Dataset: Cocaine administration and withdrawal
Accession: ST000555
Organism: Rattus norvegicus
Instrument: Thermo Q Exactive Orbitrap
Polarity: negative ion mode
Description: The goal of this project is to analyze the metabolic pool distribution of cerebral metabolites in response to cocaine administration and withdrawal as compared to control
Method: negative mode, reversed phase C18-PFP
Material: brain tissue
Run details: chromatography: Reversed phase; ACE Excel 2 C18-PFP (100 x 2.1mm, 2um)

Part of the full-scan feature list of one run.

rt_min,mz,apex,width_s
6.02,700.1,1.3e4,2
6.02,632.4,1.3e4,4
6.02,641.7,1.3e4,2
6.02,680.3,1.1e4,4
6.02,730.8,1.1e4,8
6.02,745.7,1.0e4,4
6.02,686.7,9.9e3,5
6.02,889.5,9.8e3,4
6.02,971.5,9.4e3,2
6.02,368.2,7.9e3,3
6.02,656.3,7.8e3,2
6.02,705.4,6.6e3,4
6.03,849.6,5.2e4,7
6.03,556.3,4.3e4,3
6.03,706.5,3.8e4,3
6.03,667.7,3.1e4,3
6.03,956.1,2.3e4,3
6.03,364.6,2.0e4,5
6.03,835.2,1.7e4,8
6.03,85.0,1.6e4,16
6.03,365.5,1.3e4,8
6.03,536.5,1.3e4,2
6.03,387.2,1.2e4,2
6.03,428.9,1.2e4,3
6.03,457.3,1.1e4,4
6.03,669.5,1.1e4,2
6.03,95.0,1.1e4,11
6.03,608.1,1.0e4,2
6.03,539.7,9.8e3,3
6.03,498.4,9.4e3,2
6.03,715.7,9.0e3,4
6.03,249.2,8.5e3,18
6.03,221.3,7.1e3,6
6.03,538.4,7.1e3,3
6.03,894.8,6.0e3,3
6.03,151.1,5.8e3,4
6.03,704.9,5.8e3,4
6.04,667.1,3.3e4,5
6.04,708.3,2.6e4,1
6.04,415.1,2.4e4,2
6.04,386.3,2.2e4,2
6.04,751.6,1.5e4,2
6.04,909.7,1.5e4,2
6.04,348.4,1.4e4,2
6.04,563.9,1.2e4,4
6.04,914.4,1.1e4,5
6.04,577.7,1.0e4,3
6.04,367.2,8.5e3,3
6.04,715.0,8.4e3,2
6.04,524.5,7.0e3,5
6.04,251.3,6.4e3,3
6.04,687.5,3.3e4,4
6.04,776.5,2.4e4,16
6.04,790.6,2.2e4,7
6.04,829.6,1.9e4,3
6.04,940.3,1.8e4,2
6.04,364.4,1.7e4,5
6.04,508.4,1.5e4,2
6.04,610.1,1.1e4,5
6.04,738.5,1.0e4,3
6.04,893.3,9.4e3,6
6.04,638.9,9.2e3,4
6.04,509.5,8.6e3,6
6.05,807.5,4.6e4,4
6.05,801.7,2.9e4,2
6.05,794.2,1.3e4,2
6.05,681.1,1.3e4,6
6.05,764.5,1.3e4,5
6.05,213.2,1.2e4,13
6.05,591.6,1.2e4,5
6.05,685.3,1.2e4,5
6.05,172.9,1.1e4,7
6.05,913.4,8.9e3,5
6.05,87.0,7.6e3,6
6.05,698.7,7.5e3,11
6.05,627.6,7.1e3,9
6.05,924.3,6.8e3,5
6.05,921.2,5.8e3,5
6.06,884.9,3.1e4,2
6.06,819.3,2.4e4,4
6.06,826.1,1.7e4,6
6.06,724.7,1.5e4,2
6.06,681.5,1.4e4,7
6.06,537.6,1.2e4,2
6.06,477.5,1.1e4,5
6.06,589.7,1.0e4,2
6.06,779.4,8.1e3,7
6.06,257.3,6.7e3,3
6.06,995.6,6.0e3,4
6.06,850.7,3.3e4,8
6.06,736.5,1.6e4,2
6.06,861.0,1.6e4,9
6.06,762.7,1.4e4,9
6.06,638.3,1.0e4,4
6.06,696.9,9.2e3,4
6.06,622.5,6.0e3,2
6.07,782.1,4.3e4,5
6.07,927.9,4.1e4,5
6.07,506.4,3.8e4,2
6.07,634.8,3.4e4,5
